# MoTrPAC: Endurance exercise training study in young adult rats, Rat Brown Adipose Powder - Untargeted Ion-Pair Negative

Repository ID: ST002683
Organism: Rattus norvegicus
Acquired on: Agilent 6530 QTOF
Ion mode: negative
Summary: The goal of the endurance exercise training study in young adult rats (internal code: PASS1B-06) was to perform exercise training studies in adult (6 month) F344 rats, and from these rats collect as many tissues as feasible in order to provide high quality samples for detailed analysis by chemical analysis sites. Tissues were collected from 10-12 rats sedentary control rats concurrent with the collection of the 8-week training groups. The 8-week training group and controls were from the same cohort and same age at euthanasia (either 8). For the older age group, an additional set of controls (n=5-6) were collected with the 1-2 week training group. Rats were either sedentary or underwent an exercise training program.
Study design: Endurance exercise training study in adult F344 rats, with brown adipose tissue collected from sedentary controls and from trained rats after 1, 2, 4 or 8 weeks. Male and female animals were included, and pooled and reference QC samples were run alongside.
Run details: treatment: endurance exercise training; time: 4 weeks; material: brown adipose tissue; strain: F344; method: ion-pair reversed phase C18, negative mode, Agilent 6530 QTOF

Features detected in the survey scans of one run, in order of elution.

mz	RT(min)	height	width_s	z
280.078	1.46	2.7e3	10	-
367.100	1.46	2.2e3	8	-
377.044	1.48	2.9e3	12	-
412.118	1.48	2.5e3	6	-
260.150	1.48	2.5e3	8	-
432.049	1.48	2.4e3	6	-
459.045	1.48	2.4e3	12	-
356.065	1.50	6.9e3	10	-
374.037	1.50	3.7e3	11	-
201.048	1.50	2.5e3	9	-
456.044	1.51	3.1e3	8	-
361.078	1.51	2.9e3	10	-
495.123	1.51	2.1e3	7	-
438.067	1.53	2.6e3	9	-
458.044	1.56	2.5e3	9	-
222.015	1.58	4.3e3	15	-
464.096	1.60	2.3e3	10	-
318.984	1.61	3.2e3	15	-
304.017	1.61	3.0e3	8	-
378.998	1.61	2.8e3	9	-
466.015	1.61	2.5e3	9	-
303.013	1.63	7.9e3	9	-
444.032	1.63	3.5e3	9	-
239.939	1.63	2.3e3	7	-
422.964	1.63	2.2e3	7	-
319.983	1.65	7.4e3	11	1
255.953	1.65	2.9e3	14	-
477.972	1.65	2.3e3	11	-
341.973	1.65	2.2e3	11	-
337.955	1.66	3.6e3	10	-
419.958	1.66	2.5e3	12	-
401.986	1.68	5.1e3	11	-
267.110	1.68	2.8e3	19	-
193.023	1.73	2.7e3	8	-
282.053	1.75	3.0e3	5	-
490.009	1.76	3.3e3	12	-
311.046	1.76	3.3e3	9	-
413.035	1.78	3.4e3	8	-
408.006	1.78	3.1e3	11	-
324.006	1.80	8.3e3	10	-
395.062	1.80	7.3e3	8	1
328.107	1.80	5.3e3	8	-
295.040	1.80	4.9e3	8	-
394.053	1.80	4.4e3	10	-
481.993	1.80	3.9e3	15	-
61.989	1.80	3.7e3	33	-
484.091	1.80	3.0e3	5	-
476.057	1.80	2.7e3	11	-
415.033	1.80	2.7e3	10	-
523.981	1.80	2.3e3	10	-
262.060	1.80	2.3e3	11	-
568.016	1.80	2.2e3	7	-
497.039	1.80	2.2e3	8	-
477.065	1.81	7.6e3	7	1
488.012	1.81	6.4e3	9	1
233.021	1.81	5.9e3	9	-
570.015	1.81	4.4e3	10	1
559.068	1.81	4.3e3	9	1
326.002	1.81	4.0e3	17	-
263.985	1.81	3.9e3	10	-
495.038	1.81	3.4e3	8	-
401.079	1.81	2.9e3	7	-
645.999	1.81	2.7e3	12	-
281.126	1.81	2.7e3	19	-
93.046	1.81	2.5e3	10	-
566.093	1.81	2.5e3	7	-
153.060	1.81	2.4e3	6	-
565.994	1.81	2.4e3	16	-
659.044	1.81	2.4e3	9	-
483.084	1.81	2.2e3	8	-
470.039	1.83	8.2e3	11	-
406.009	1.83	6.8e3	10	1
312.050	1.83	5.1e3	9	-
552.042	1.83	4.4e3	10	1
286.104	1.83	4.3e3	10	-
464.018	1.83	3.7e3	24	-
483.989	1.83	3.4e3	29	-
577.042	1.83	3.4e3	8	-
546.024	1.83	3.1e3	12	-
663.975	1.83	3.1e3	5	-
486.013	1.83	2.3e3	13	-
503.982	1.83	2.2e3	11	-
563.998	1.85	4.7e3	10	-
506.005	1.85	2.4e3	13	-
301.096	1.85	2.2e3	9	-
206.010	1.86	3.6e3	28	-
116.972	1.86	2.2e3	30	-
396.981	1.88	2.3e3	22	-
375.997	1.88	2.2e3	14	-
146.966	1.90	5.3e3	28	-
482.983	1.90	4.9e3	18	-
300.009	1.91	2.2e3	29	-
505.000	1.93	4.1e3	17	-
598.958	1.93	3.5e3	15	-
382.013	1.95	2.8e3	18	-
368.919	1.95	2.8e3	12	-
143.991	1.96	6.0e3	24	-
498.980	1.96	5.7e3	15	-
305.024	1.96	4.7e3	20	-
574.949	1.96	4.6e3	15	-
